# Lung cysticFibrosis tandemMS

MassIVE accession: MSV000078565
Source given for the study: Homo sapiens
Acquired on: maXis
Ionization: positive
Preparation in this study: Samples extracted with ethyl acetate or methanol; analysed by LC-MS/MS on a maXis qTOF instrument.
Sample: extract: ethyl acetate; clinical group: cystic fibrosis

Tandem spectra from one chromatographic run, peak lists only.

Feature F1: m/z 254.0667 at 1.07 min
Ion m/z	INTENSITY
108.0448	70
120.9548	33
129.0502	35
147.0807	31
148.0977	41
156.0122	100
167.0901	59
170.9179	32
184.9402	31
188.0787	63
189.0864	31
190.0950	56
194.0368	32
195.9132	44
198.9846	41
213.9198	61
233.1524	36
236.9376	43

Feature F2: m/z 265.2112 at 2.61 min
Ion m/z	INTENSITY
94.8791	18
111.1138	12
112.1164	17
126.0952	13
171.1126	13
180.9467	15
183.1236	12
187.1080	14
192.1515	16
198.1555	27
206.1666	16
207.1602	18
217.9579	14
233.1764	13
235.1732	66
244.1783	100
245.1842	17
247.2414	16

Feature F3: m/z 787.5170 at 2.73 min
Ion m/z	INTENSITY
390.2706	23
420.8956	29
436.2615	24
438.2879	39
503.9756	22
550.3328	38
571.4867	24
596.4027	31
613.0164	22
614.3896	84
615.2252	22
616.4020	59
680.4194	29
710.4494	22
712.4408	47
726.4340	100
727.4510	63
769.4875	41

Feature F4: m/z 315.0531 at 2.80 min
Ion m/z	INTENSITY
111.1159	56
134.0607	85
136.0792	61
190.0146	48
198.0256	83
200.0155	70
215.9126	64
237.1791	48
237.9856	56
275.0935	62
275.9488	55
278.0248	55
294.0323	57
296.0643	100
296.2368	50
303.0381	53
312.3239	68
313.0591	80

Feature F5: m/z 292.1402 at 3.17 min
Ion m/z	INTENSITY
126.0192	28
130.0720	23
133.8559	20
135.0786	21
144.9453	20
145.1046	23
156.1725	19
158.0127	22
158.9766	78
160.9712	51
209.1061	22
242.8968	21
252.1013	25
265.0341	21
272.0564	20
275.0397	97
277.0339	100
277.2161	22

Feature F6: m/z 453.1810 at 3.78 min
Ion m/z	INTENSITY
218.9110	100
239.9236	97
274.1874	92
277.1801	79
283.9346	74
323.2338	74
356.2258	79
362.4142	98
371.8141	77
379.2470	84
387.9634	72
406.0020	79
407.9163	74
409.0462	89
435.3295	79
437.7259	75
450.1922	93
451.2439	72

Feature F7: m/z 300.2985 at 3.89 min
Ion m/z	INTENSITY
95.0905	7
124.1260	11
125.0164	8
152.9204	8
169.8998	10
178.0815	7
208.8820	8
211.1713	7
219.0875	8
240.2780	10
241.0806	8
252.2672	8
258.0751	7
263.2625	7
282.0937	8
282.2788	100
283.2789	20
283.3281	7

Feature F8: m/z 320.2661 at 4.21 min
Ion m/z	INTENSITY
173.9849	20
182.9542	22
201.9958	21
226.9515	21
247.7267	20
262.9526	27
273.8875	26
288.1065	24
290.8347	29
300.2087	20
302.2528	17
304.9011	21
318.2408	100

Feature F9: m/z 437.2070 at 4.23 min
Ion m/z	INTENSITY
140.0640	84
169.9931	55
184.2346	94
188.9823	63
194.1119	67
212.0220	83
231.9145	77
256.1514	81
349.0190	84
352.1704	56
367.8958	100
372.3970	55
375.3513	95
379.9055	78
385.2951	59
392.2106	72
419.2075	55
427.0812	83

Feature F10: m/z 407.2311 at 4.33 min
Ion m/z	INTENSITY
129.0502	36
220.8756	32
227.1644	35
234.8963	39
273.1768	34
276.8323	46
277.9390	41
282.9029	34
302.2459	35
320.8409	34
330.1151	34
332.8281	33
335.9349	43
346.3445	43
347.2008	100
348.8519	41
362.0467	48
369.0302	34

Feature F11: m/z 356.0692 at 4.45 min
Ion m/z	INTENSITY
148.9948	62
153.1247	53
160.9751	53
183.9728	58
229.1085	49
252.7843	58
267.9573	78
268.9384	57
282.1772	65
288.9266	100
293.9030	53
296.1755	60
310.9335	66
318.8271	58
336.1391	59
338.3019	62
352.6561	57
354.2270	57

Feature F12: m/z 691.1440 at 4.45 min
Ion m/z	INTENSITY
128.0284	2
221.8020	3
233.1007	3
284.1691	2
316.0343	3
316.7878	3
321.8751	2
339.9432	2
356.0592	100
357.0595	20
358.0552	57
359.0600	24
360.0576	10
361.0605	4
419.2810	2
632.3475	3
668.9940	3
689.5420	3
